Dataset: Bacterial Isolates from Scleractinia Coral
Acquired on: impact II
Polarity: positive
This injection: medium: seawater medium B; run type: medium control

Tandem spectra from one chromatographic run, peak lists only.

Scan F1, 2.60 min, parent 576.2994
m/z,Intensity
70.066,21
110.072,16
155.093,10
217.118,45
229.154,26
266.125,16
314.171,37
315.173,7
350.138,14
576.300,100

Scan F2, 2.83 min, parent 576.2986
m/z,Intensity
70.066,18
110.072,11
155.092,8
217.118,35
235.119,16
249.096,5
266.125,18
314.171,31
363.178,13
576.299,100

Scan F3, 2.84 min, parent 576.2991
m/z,Intensity
70.066,30
110.072,23
155.093,12
183.150,8
217.118,59
235.119,21
266.125,24
314.171,49
363.178,16
576.300,100

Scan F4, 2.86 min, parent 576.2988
m/z,Intensity
70.066,15
110.072,13
155.093,6
217.118,38
235.119,13
266.125,15
314.170,28
363.178,12
428.213,4
576.299,100

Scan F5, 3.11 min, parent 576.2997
m/z,Intensity
70.066,14
110.071,13
217.119,33
235.119,12
251.151,5
314.171,24
576.300,100

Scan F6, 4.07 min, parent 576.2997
m/z,Intensity
70.066,21
110.071,15
183.149,13
217.119,38
223.156,9
235.119,16
266.124,16
314.171,33
363.178,12
576.300,100

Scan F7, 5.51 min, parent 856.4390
m/z,Intensity
155.081,13
186.123,16
214.118,9
284.123,100
369.212,28
397.207,56
398.210,10
496.275,13
643.327,13
856.438,92

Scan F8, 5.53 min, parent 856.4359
m/z,Intensity
155.081,12
186.124,16
214.118,8
284.124,98
369.213,32
397.208,59
398.211,11
496.276,14
643.329,16
856.438,100

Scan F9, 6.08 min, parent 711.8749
m/z,Intensity
70.066,11
167.082,4
184.108,12
212.103,70
229.155,100
309.152,5
326.171,5
343.198,5
440.251,51
668.360,41

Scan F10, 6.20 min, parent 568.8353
m/z,Intensity
70.066,23
86.097,5
129.102,7
213.086,10
226.119,17
228.170,4
230.113,100
339.202,8
468.244,8
568.836,25

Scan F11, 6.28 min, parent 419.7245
m/z,Intensity
70.066,56
127.087,5
136.075,7
155.082,26
183.149,14
217.134,19
230.113,100
245.129,10
337.223,9
365.218,14

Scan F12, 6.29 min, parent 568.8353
m/z,Intensity
70.066,20
129.102,6
133.061,5
213.087,10
226.118,18
230.113,100
231.116,10
339.202,10
468.244,13
568.836,24

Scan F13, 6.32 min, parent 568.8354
m/z,Intensity
70.066,21
129.102,6
133.061,5
213.087,9
226.118,20
230.113,100
231.116,10
339.202,10
468.245,13
568.836,25

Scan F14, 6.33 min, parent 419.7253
m/z,Intensity
70.066,53
133.061,5
155.082,27
183.149,13
213.087,9
217.133,17
230.113,100
245.128,10
337.222,8
365.217,16

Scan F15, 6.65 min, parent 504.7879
m/z,Intensity
70.066,23
72.081,4
101.071,5
197.129,4
213.087,9
226.119,15
230.114,100
325.188,4
339.203,6
468.245,5

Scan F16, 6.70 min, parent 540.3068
m/z,Intensity
70.065,32
155.117,7
183.149,8
200.138,42
211.142,8
215.138,100
228.133,20
308.195,7
316.185,8
426.743,7

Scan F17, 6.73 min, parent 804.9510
m/z,Intensity
70.065,6
155.081,15
229.154,100
302.149,9
376.222,6
530.296,73

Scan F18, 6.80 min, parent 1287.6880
m/z,Intensity
217.134,4
229.154,25
344.181,94
530.298,15
588.303,52
758.407,100
1287.695,46

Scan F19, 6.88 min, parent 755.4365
m/z,Intensity
70.066,11
215.140,19
217.134,16
227.103,22
229.155,19
245.129,14
268.166,12
344.182,100
588.303,13
689.434,26

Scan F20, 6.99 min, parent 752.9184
m/z,Intensity
70.066,13
215.139,100
226.118,18
316.187,11
340.161,30
344.181,9
453.246,17
653.360,63
751.374,13
752.921,51

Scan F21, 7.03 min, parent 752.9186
m/z,Intensity
70.066,16
215.139,100
226.119,18
316.186,14
340.162,31
425.250,8
453.246,19
638.351,7
653.360,50
752.921,39

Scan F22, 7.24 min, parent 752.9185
m/z,Intensity
70.066,18
211.144,4
215.139,100
226.118,14
230.114,8
316.186,10
340.162,21
453.245,11
653.360,42
752.919,48

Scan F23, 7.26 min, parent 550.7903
m/z,Intensity
70.066,32
136.076,18
155.081,15
183.149,14
217.133,11
230.113,100
231.116,11
235.144,13
263.139,11
337.223,16

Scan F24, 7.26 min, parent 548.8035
m/z,Intensity
70.066,26
136.076,15
155.082,12
183.149,12
217.133,10
230.113,100
235.144,12
263.138,11
337.222,15
419.726,9

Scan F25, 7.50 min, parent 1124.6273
m/z,Intensity
199.144,2
342.182,8
344.183,12
454.230,3
455.266,8
472.291,3
583.325,21
781.463,11
926.499,30
1124.634,100

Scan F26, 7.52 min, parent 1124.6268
m/z,Intensity
199.144,3
344.182,12
359.209,2
455.266,11
472.241,5
583.324,25
653.407,3
781.461,11
926.498,35
1124.635,100

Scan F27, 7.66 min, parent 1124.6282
m/z,Intensity
342.182,10
344.182,12
454.229,5
455.265,14
472.240,7
583.324,42
653.404,5
781.461,19
926.498,42
1124.635,100

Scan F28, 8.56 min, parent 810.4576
m/z,Intensity
70.066,10
195.114,5
200.139,7
229.154,7
263.139,30
360.192,100
810.462,24

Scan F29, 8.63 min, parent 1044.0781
m/z,Intensity
70.066,8
200.139,4
245.113,100
342.181,8
355.160,6
373.172,4
455.263,7
583.323,13
827.427,21
1044.080,57

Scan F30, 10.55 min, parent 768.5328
m/z,Intensity
376.260,100
393.287,35
398.242,53
582.860,4

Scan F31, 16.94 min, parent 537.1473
m/z,Intensity
73.047,71
207.032,24
223.064,92
225.043,38
266.999,40
281.051,37
285.010,48
299.062,42
355.070,70
371.102,100

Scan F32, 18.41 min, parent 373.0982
m/z,Intensity
73.047,100
133.014,5
149.045,13
266.999,41
268.979,22
281.051,12
285.010,44
299.062,20
355.070,91

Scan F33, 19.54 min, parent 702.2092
m/z,Intensity
73.047,55
223.064,82
266.999,28
281.050,38
285.010,38
299.062,42
355.070,74
359.029,26
371.101,100
445.120,49

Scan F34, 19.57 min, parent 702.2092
m/z,Intensity
73.047,54
223.064,89
266.999,30
281.051,44
285.010,40
299.062,47
355.071,67
359.030,31
371.101,100
445.120,50

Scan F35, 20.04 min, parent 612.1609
m/z,Intensity
73.048,36
207.033,43
223.064,100
225.044,68
267.001,19
281.052,79
285.011,22
297.083,58
299.062,91
355.071,61

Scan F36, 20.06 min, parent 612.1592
m/z,Intensity
73.048,38
207.033,44
223.064,100
225.044,71
267.000,19
281.052,77
285.011,21
297.083,53
299.063,95
355.071,68

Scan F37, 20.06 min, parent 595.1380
m/z,Intensity
73.047,44
221.084,19
223.064,39
225.043,28
267.000,22
281.051,49
285.011,23
297.083,27
299.063,56
355.070,100

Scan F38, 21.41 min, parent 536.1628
m/z,Intensity
73.048,39
147.066,50
149.045,52
281.052,100
299.063,93
326.967,16
344.978,15
503.108,30
519.139,20
536.166,17

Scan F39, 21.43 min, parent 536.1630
m/z,Intensity
73.047,32
147.066,43
149.045,47
221.085,15
281.052,100
299.062,86
326.967,14
503.108,35
519.139,20
536.166,16

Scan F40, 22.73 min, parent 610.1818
m/z,Intensity
73.047,60
149.046,28
221.085,48
239.096,30
267.000,34
281.051,31
285.011,33
299.062,32
355.071,100
610.185,69

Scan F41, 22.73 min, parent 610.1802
m/z,Intensity
73.048,84
147.066,38
149.045,37
221.085,60
239.096,31
267.000,48
281.052,44
285.011,40
355.071,100
610.185,66

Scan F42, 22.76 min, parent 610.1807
m/z,Intensity
73.048,66
147.066,35
149.045,27
221.085,56
267.000,50
281.052,45
285.011,34
299.063,28
355.071,100
610.185,62

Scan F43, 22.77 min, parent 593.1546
m/z,Intensity
73.048,45
147.066,13
221.085,23
239.096,18
266.999,19
281.052,19
285.010,23
299.063,21
355.071,100
415.041,5

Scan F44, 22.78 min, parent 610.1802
m/z,Intensity
73.048,60
147.066,33
149.045,26
221.085,55
267.000,49
281.052,44
285.010,32
355.071,100
356.071,28
610.185,66

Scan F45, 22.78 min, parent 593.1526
m/z,Intensity
73.048,47
149.045,17
167.056,5
221.085,23
239.096,17
267.000,19
281.052,19
285.011,25
299.063,21
355.070,100

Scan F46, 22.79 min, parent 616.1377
m/z,Intensity
73.047,91
147.066,30
221.085,26
223.083,43
268.998,39
283.051,40
287.008,39
301.060,27
357.069,100
359.067,76

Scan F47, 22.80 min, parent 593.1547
m/z,Intensity
73.048,77
147.066,20
149.045,23
221.085,34
239.096,26
267.000,32
281.052,24
285.010,34
299.063,23
355.071,100

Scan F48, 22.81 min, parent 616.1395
m/z,Intensity
73.048,88
147.066,27
223.083,41
241.094,27
268.997,30
283.049,31
287.007,34
301.062,28
357.069,100
359.068,69

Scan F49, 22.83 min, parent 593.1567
m/z,Intensity
73.048,75
147.066,23
149.046,25
221.085,34
239.096,23
266.999,34
281.052,28
285.010,34
299.063,24
355.070,100

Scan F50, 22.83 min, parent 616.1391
m/z,Intensity
73.047,89
75.044,28
221.085,29
223.082,49
241.094,26
268.997,42
283.050,35
287.008,39
301.059,31
357.068,100

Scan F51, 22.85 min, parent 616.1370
m/z,Intensity
73.048,94
147.067,32
149.046,33
223.083,49
268.998,46
283.050,36
287.009,36
301.061,32
357.069,100
359.067,76

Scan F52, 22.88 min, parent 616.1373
m/z,Intensity
73.048,86
147.066,32
149.046,32
221.085,34
223.082,49
268.998,40
283.049,36
287.008,42
357.069,100
359.067,68

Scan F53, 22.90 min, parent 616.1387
m/z,Intensity
73.048,90
149.045,32
221.085,39
223.083,53
268.997,42
283.050,38
287.008,36
301.061,32
357.069,100
359.067,79

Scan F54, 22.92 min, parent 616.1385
m/z,Intensity
73.048,94
221.085,31
223.083,51
241.093,26
268.998,33
283.050,38
287.009,40
301.060,34
357.069,100
359.066,73

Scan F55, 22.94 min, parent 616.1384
m/z,Intensity
73.047,100
75.044,33
147.066,30
149.045,35
221.085,29
223.083,39
268.996,36
283.049,34
287.008,37
357.069,74

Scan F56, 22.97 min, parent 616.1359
m/z,Intensity
73.048,89
147.067,33
149.045,35
223.083,33
268.998,31
283.050,32
287.007,33
301.060,27
357.069,100
359.066,61

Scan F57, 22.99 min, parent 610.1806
m/z,Intensity
73.048,67
147.066,34
149.045,28
221.085,55
267.000,51
281.052,45
285.010,33
355.070,100
356.071,29
610.184,65

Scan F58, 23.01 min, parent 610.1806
m/z,Intensity
73.048,70
147.066,37
149.045,30
221.085,57
267.000,53
281.052,46
285.010,35
299.062,28
355.070,100
610.185,63

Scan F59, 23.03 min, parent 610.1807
m/z,Intensity
73.047,77
147.066,37
149.045,32
221.085,59
267.000,55
281.052,48
285.010,37
299.062,29
355.070,100
610.185,62

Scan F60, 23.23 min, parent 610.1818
m/z,Intensity
73.047,99
147.066,40
149.045,44
221.085,62
267.000,54
281.052,43
285.011,51
299.062,39
355.070,100
610.184,63

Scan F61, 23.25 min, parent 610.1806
m/z,Intensity
73.047,96
147.066,39
149.045,41
221.085,62
239.095,39
266.999,50
281.052,43
285.010,44
355.070,100
610.184,62

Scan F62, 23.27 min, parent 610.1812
m/z,Intensity
73.047,100
147.066,40
149.046,40
221.085,61
267.000,50
281.052,44
285.010,51
299.062,42
355.071,97
610.184,67

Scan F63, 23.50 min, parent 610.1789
m/z,Intensity
73.047,100
147.066,35
149.045,37
221.084,49
267.000,34
281.052,32
285.010,41
299.062,40
355.070,73
610.185,53
